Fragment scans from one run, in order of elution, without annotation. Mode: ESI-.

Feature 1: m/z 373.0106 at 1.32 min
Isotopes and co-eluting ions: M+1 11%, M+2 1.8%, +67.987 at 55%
strong (>30%): 59.0125 126.9999 141.0159
medium (5-30%): 112.9819 131.8881 209.0052 238.8919 301.3732

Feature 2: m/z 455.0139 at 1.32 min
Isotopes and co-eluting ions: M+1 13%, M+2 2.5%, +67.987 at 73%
strong (>30%): 59.0126 93.0206 126.9999 141.0154 151.8636 179.0799 211.1667 217.2293 291.0081
medium (5-30%): 172.1562 210.2210 333.7706

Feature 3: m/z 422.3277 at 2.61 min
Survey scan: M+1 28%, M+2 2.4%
strong (>30%): 192.8621 219.7197 265.8015 290.3341

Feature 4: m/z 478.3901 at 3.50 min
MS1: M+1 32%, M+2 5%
strong (>30%): 59.0126
weak (<5%): 127.1684 127.9882 147.9151 185.1634 427.7436 478.3853

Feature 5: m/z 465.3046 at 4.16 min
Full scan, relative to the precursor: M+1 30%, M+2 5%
strong (>30%): 96.9588 465.3036
medium (5-30%): 79.9559
weak (<5%): 64.0338 303.8126

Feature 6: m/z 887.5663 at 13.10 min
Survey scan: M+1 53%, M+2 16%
strong (>30%): 78.9576 887.5652
medium (5-30%): 93.0082 96.9678 116.0333 142.0396 155.0172 185.8092 241.0106 283.2634 305.2477 453.1648 582.0256 691.8706 819.3911

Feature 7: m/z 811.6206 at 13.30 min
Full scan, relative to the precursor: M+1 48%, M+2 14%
strong (>30%): 241.2167 288.2918 737.5835
medium (5-30%): 59.0125 301.3728 783.1038

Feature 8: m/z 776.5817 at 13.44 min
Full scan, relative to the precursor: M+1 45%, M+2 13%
strong (>30%): 227.2019 702.5425 776.5772
medium (5-30%): 59.0126 78.9581 83.0119 255.2335 281.2498 319.7718 375.1008 472.8476 686.9979 716.5100

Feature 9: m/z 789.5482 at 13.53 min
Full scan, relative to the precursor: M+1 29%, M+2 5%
strong (>30%): 78.9575 152.9944 283.2633 284.2679 303.8098 789.5446
medium (5-30%): 186.1765 193.2383 250.1157 281.2473 389.2482 741.3562

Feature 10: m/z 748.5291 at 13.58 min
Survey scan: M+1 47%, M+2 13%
strong (>30%): 748.5308
medium (5-30%): 75.9675 78.9578 262.2743 410.2579

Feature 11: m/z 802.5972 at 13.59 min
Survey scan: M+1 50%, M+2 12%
strong (>30%): 253.2173 281.2482 728.5574 802.5943
medium (5-30%): 59.0125 65.0797 69.0181 120.8621 303.8097

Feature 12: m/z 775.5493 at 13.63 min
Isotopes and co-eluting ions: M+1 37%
strong (>30%): 281.2482 775.5494
medium (5-30%): 78.9580 203.9360 283.2661 393.2673 547.4978 573.7823 702.1777

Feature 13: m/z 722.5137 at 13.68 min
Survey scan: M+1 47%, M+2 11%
strong (>30%): 722.5127
medium (5-30%): 71.0825 78.9577 140.0104 294.3326 302.9427 303.2330 303.8542 705.3939
weak (<5%): 249.7252 304.8976

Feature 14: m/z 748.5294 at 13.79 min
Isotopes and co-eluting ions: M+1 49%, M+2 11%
strong (>30%): 748.5281
medium (5-30%): 73.9118 78.9576 86.9830 232.9383 233.0399

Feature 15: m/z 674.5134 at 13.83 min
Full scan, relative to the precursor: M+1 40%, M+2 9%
strong (>30%): 253.2165 674.5119
medium (5-30%): 78.9577 324.1187 352.0441 396.1249 538.2997 629.9070

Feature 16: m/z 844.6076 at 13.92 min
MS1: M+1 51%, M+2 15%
strong (>30%): 281.2485 770.5743 844.6053
medium (5-30%): 78.9578 80.0365 80.9414 155.0672 202.1516 204.0224 404.1313

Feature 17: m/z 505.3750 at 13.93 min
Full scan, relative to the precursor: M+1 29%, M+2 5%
strong (>30%): 59.0126
medium (5-30%): 57.7085 103.3543 104.2846 155.4681 393.0888 445.3528

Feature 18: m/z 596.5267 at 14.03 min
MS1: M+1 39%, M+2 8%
strong (>30%): 59.0126 536.5045
medium (5-30%): 57.9583 93.0198 126.1088 136.1331 213.0956 218.7863 237.2235 263.2388 280.2653 292.2132 303.8509 304.9716 560.2281 596.5261

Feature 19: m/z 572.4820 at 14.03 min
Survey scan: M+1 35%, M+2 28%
strong (>30%): 572.4800
medium (5-30%): 201.1598 218.7792 340.0135

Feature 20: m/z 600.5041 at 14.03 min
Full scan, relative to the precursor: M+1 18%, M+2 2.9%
strong (>30%): 61.9871
weak (<5%): 58.2604 85.2458 86.7430 93.3841 104.2802 123.6076 128.2109 172.3524 303.8528

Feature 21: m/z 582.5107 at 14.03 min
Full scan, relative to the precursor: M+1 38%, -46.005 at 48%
strong (>30%): 218.7927 536.5044 582.5077
medium (5-30%): 86.9653 93.0211 190.1450 192.1133 529.1378

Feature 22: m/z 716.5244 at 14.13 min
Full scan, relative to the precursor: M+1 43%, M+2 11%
strong (>30%): 281.2488 716.5256
medium (5-30%): 78.9578 253.2171 255.2332

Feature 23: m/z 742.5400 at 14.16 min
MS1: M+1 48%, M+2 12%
strong (>30%): 281.2487 742.5374
medium (5-30%): 78.9579 291.0063 459.2352
weak (<5%): 57.0876 153.9188 315.7109 470.0258

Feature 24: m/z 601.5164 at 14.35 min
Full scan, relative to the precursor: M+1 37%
strong (>30%): 61.9870
medium (5-30%): 93.0247 97.6969
weak (<5%): 51.0089 51.6838 53.7830 55.3965 55.5893 63.8767 69.4517 69.6931 125.5903 156.7719 248.3962

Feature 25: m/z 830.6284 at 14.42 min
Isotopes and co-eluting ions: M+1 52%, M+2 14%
strong (>30%): 281.2483 756.5941 830.6263
medium (5-30%): 57.9621 59.0126 78.9575 93.0182 110.9491 133.9712 178.9354 187.1675 224.8961 430.8768 489.7014 509.3305 629.3425

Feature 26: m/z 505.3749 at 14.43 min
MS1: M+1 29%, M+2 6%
strong (>30%): 59.0125
medium (5-30%): 91.0357 105.9004 133.9435 160.8888 225.8179 391.2280 403.9901 445.3569 473.2967 502.8045

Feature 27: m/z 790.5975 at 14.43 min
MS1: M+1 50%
strong (>30%): 70.0837 168.9777 264.0857 281.2468 289.0114 326.9573 447.3687 654.4709 705.0295 730.5738 790.5941

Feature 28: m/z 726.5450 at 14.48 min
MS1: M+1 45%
strong (>30%): 305.2496 726.5443
medium (5-30%): 71.9466 162.1012

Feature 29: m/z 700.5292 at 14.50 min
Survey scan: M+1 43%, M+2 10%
strong (>30%): 281.2480 700.5276
medium (5-30%): 78.9578 196.0380
weak (<5%): 61.0353 115.9314 236.1848 477.4102

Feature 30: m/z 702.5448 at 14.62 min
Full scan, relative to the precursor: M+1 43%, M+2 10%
strong (>30%): 281.2480 702.5428
medium (5-30%): 78.9577 118.9115 141.0203 303.8102

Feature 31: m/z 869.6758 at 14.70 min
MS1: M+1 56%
strong (>30%): 78.9577 795.6416
medium (5-30%): 78.0625 115.0668 145.8397 150.8996 168.0418 381.3220 869.6781

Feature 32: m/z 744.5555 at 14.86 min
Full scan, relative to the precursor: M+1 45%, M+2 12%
strong (>30%): 281.2480 283.2632 744.5546
medium (5-30%): 78.9578 231.2864 354.1606

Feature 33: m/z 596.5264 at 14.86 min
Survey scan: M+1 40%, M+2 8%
strong (>30%): 59.0125
medium (5-30%): 114.1369 116.0162 185.9362 303.8501

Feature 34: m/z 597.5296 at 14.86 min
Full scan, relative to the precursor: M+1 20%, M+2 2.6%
strong (>30%): 59.0125
medium (5-30%): 60.0161 81.0255 93.9841 118.0808 218.7717 303.8122 335.0172 441.3661 462.1265 499.4671

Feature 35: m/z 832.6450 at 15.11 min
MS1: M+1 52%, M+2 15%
strong (>30%): 281.2470 758.6039 832.6429
medium (5-30%): 59.0124 75.0813 78.9577 309.2787

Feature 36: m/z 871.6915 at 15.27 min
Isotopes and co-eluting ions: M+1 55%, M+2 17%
strong (>30%): 78.9577 168.0424 797.6568 871.6933
medium (5-30%): 76.9252 130.0781 452.8726 744.8300

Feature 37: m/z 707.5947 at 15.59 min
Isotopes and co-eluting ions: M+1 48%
strong (>30%): 61.9870
weak (<5%): 57.8480 210.6174 458.8603 586.7557

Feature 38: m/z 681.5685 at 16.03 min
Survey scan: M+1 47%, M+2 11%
strong (>30%): 59.0126
medium (5-30%): 51.0464 96.0768 119.1158 129.8979 247.8587 270.2164

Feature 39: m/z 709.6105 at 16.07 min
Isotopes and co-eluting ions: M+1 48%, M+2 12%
strong (>30%): 61.9870
weak (<5%): 289.1794 603.2382 683.6618

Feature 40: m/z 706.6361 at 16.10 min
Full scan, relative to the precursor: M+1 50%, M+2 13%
strong (>30%): 59.0126 646.6138
medium (5-30%): 62.9374 77.9338 77.9517 254.3027 254.7449 289.9682 337.2926 390.3727

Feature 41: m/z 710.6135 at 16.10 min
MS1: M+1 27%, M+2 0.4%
strong (>30%): 61.9871
medium (5-30%): 382.0864
weak (<5%): 65.0717 169.8770 339.8548 372.0395 564.1460 663.2029 699.4780

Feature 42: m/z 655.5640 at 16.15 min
strong (>30%): 61.9871
medium (5-30%): 59.0126 72.0496 89.0934 119.1195 133.9096 172.1022 303.8532 456.3499 461.2913 504.8315 508.7830

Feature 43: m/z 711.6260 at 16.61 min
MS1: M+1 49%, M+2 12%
strong (>30%): 61.9871
weak (<5%): 63.9497 82.0078 162.5457 391.5050

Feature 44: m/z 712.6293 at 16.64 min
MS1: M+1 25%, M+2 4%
strong (>30%): 61.9871
weak (<5%): 55.0548 182.9839 192.1243 242.1814

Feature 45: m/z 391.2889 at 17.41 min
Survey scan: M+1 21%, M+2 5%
strong (>30%): 59.0126
weak (<5%): 127.0560 134.9888 178.8830 290.6850

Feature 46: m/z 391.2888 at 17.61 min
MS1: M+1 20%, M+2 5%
strong (>30%): 59.0125
weak (<5%): 76.0198 114.8420 222.9825

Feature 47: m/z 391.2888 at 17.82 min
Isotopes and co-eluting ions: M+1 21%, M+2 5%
strong (>30%): 59.0126
medium (5-30%): 331.2658
weak (<5%): 68.9906 73.9805 138.8875 201.8690 265.2633

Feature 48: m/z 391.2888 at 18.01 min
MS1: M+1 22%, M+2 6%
strong (>30%): 59.0125
weak (<5%): 56.4462 59.3575 135.4296 138.9299 150.4340 153.7620 224.2960 238.8095

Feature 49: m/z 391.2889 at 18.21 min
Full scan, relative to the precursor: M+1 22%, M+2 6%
strong (>30%): 59.0126
weak (<5%): 70.3966 95.1430 100.1962 152.1205 155.5885 327.4928

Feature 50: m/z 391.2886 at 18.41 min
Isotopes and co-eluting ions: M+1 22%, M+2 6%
strong (>30%): 59.0125
weak (<5%): 73.0143 93.0118 169.8703 282.3305 304.0551

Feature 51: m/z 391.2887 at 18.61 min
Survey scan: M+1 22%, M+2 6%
strong (>30%): 59.0125
weak (<5%): 55.9190 104.4051 106.6500 302.9721

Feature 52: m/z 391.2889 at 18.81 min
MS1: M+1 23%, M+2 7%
strong (>30%): 59.0126
weak (<5%): 53.9623 58.0816 242.0224 331.8671

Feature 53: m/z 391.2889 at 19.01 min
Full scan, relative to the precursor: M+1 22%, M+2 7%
strong (>30%): 59.0125
medium (5-30%): 50.0510 53.9837 85.9995 100.0639 303.2029

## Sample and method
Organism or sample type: Mus musculus
Acquired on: Thermo Q Exactive HF hybrid Orbitrap
Treatment: vehicle
Material: Cultured cells
This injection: chromatography: HILIC; WatersTM CSH-C18 (2.1 x100 mm, 1.7 μm); vehicle: Vehicle
Project: Targeting Pancreatic Cancer Metabolic Dependencies through Glutamine Antagonism (Lipidomics mus musculus)
Accession: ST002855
